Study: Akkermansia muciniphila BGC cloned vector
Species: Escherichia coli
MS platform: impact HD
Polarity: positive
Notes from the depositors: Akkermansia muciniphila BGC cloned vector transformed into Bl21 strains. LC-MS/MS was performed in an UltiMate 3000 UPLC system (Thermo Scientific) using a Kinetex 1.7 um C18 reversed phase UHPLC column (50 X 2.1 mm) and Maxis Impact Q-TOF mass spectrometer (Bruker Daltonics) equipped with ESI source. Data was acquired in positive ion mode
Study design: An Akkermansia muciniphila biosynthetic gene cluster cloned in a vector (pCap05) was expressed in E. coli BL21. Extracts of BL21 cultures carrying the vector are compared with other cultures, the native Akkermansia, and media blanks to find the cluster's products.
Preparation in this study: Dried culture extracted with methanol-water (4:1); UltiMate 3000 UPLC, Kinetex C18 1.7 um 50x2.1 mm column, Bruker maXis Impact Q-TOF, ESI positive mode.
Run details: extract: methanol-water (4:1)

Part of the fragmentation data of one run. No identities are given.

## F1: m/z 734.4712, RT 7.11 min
w below 5% | 120.9665 173.1214 415.2216 456.2770 549.4841 691.4389
m 5-20% | 164.0081 167.9840 185.9885 299.2009 355.2872 413.2092 478.2258 576.5021 593.5151 695.4545
s 20-50% | 575.4994 597.4849
vs above 50% of base peak | 734.4715

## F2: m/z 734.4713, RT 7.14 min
w below 5% | 124.9390 479.2386 576.5073 732.5056
m 5-20% | 120.9664 167.9786 185.9921 301.2091 355.2836 413.2061 478.2261 549.4830 575.5022 591.5010 695.4575
s 20-50% | 164.0101 597.4892
vs above 50% of base peak | 734.4697

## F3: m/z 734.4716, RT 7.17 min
w below 5% | 185.9931 381.2952 415.2254 479.2209 480.2422 564.5051 598.4945 636.4456
m 5-20% | 120.9670 164.0086 167.9816 301.2117 355.2838 413.2050 478.2314 563.5056 575.5065 591.4872 597.4850 691.4290 695.4646
vs above 50% of base peak | 734.4706

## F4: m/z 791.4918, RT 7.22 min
w below 5% | 79.0564 603.5390
m 5-20% | 198.9724 549.4894 550.4921 734.4803 735.4249
vs above 50% of base peak | 791.4900

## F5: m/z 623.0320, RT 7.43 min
w below 5% | 287.9481 289.9448 351.9590 353.9554 457.9836 559.0176
m 5-20% | 331.9526 393.9702 413.9751 415.9727 455.9872 475.9929 541.0078
s 20-50% | 477.9886 558.0141
vs above 50% of base peak | 540.0053 623.0320

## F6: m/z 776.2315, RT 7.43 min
m 5-20% | 73.0487 167.0557 195.0036 224.0655 225.0460 281.0508 286.0087 297.0859 300.0612 301.0575 356.0721 357.0704 360.0292 372.1061 373.0807 429.0891 430.0890 431.0905 445.1211 603.5306 773.5783 774.5728
s 20-50% | 223.0645 285.0092 359.0274 371.1009
vs above 50% of base peak | 299.0635 355.0688

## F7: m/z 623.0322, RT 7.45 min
w below 5% | 287.9486 289.9438 291.9374 333.9508 353.9538 457.9852 478.9877
m 5-20% | 331.9548 351.9593 385.2017 393.9701 413.9781 415.9738 455.9882 475.9924 541.0090
s 20-50% | 335.2195 477.9882 558.0168
vs above 50% of base peak | 540.0068 623.0318

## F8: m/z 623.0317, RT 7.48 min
w below 5% | 125.9917 457.9817 478.9861
m 5-20% | 289.9423 331.9543 335.2208 351.9613 393.9713 413.9754 415.9744 455.9875 475.9920 541.0077
s 20-50% | 477.9885 558.0174
vs above 50% of base peak | 540.0060 623.0323

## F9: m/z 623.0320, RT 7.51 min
w below 5% | 457.9819
m 5-20% | 331.9530 351.9606 393.9693 413.9789 415.9722 455.9863 475.9935 541.0084
s 20-50% | 477.9891 558.0174
vs above 50% of base peak | 540.0056 623.0317

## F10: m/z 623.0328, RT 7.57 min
w below 5% | 289.9450 353.9554 457.9845
m 5-20% | 291.9399 331.9568 351.9601 393.9702 413.9770 415.9727 455.9870 475.9926 478.9859 541.0070
s 20-50% | 477.9883 558.0154
vs above 50% of base peak | 540.0057 623.0312

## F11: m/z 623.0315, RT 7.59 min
w below 5% | 289.9439 329.9556 351.9616 457.9817
m 5-20% | 287.9472 331.9555 393.9720 413.9764 415.9738 455.9880 475.9961 541.0103
s 20-50% | 477.9884 558.0181
vs above 50% of base peak | 540.0069 623.0315

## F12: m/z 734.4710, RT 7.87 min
m 5-20% | 120.9664 164.0088 167.9813 185.9907 299.1970 413.2118 415.2183 478.2265 480.2560 575.5072 597.4927 691.4323 732.4512
vs above 50% of base peak | 734.4703
